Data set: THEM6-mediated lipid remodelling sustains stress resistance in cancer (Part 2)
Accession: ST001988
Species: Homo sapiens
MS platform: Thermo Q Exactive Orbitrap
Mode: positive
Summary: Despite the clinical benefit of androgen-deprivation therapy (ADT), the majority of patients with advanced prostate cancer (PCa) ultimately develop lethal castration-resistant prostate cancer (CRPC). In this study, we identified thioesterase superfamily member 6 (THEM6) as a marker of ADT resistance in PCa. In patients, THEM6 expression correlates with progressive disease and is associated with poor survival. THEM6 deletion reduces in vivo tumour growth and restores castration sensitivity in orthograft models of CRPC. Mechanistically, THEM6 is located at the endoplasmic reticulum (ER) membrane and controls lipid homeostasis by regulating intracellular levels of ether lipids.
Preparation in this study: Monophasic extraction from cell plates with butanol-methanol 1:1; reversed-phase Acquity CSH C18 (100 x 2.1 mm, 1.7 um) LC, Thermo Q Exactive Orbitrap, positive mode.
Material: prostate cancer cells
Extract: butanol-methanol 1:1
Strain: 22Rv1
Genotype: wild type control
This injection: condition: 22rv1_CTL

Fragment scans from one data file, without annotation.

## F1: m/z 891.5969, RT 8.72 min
strong (>30%): 184.074 631.566
medium (5-30%): 109.102 182.025 233.174 750.028

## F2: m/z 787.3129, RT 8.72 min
strong (>30%): 184.073
medium (5-30%): 185.077

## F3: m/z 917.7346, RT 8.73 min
strong (>30%): 184.074
medium (5-30%): 786.599
weak (<5%): 93.108 96.050 118.028 197.908 678.232

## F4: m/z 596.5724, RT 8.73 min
strong (>30%): 59.061
weak (<5%): 590.877

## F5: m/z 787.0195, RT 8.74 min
strong (>30%): 184.073
weak (<5%): 185.077

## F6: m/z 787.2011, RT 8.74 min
strong (>30%): 184.073
medium (5-30%): 185.077

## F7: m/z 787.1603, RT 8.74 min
strong (>30%): 184.073
medium (5-30%): 185.077

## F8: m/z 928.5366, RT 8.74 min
strong (>30%): 146.982 625.515 749.510 808.582
medium (5-30%): 74.956 86.096 142.032 238.862 256.913 330.956 526.333 545.469 596.099 603.531 797.846
weak (<5%): 87.979 100.894

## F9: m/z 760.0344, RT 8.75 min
strong (>30%): 184.073

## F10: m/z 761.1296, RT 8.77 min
strong (>30%): 184.073
weak (<5%): 185.077

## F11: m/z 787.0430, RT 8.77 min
strong (>30%): 184.073
weak (<5%): 185.077

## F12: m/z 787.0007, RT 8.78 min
strong (>30%): 184.073
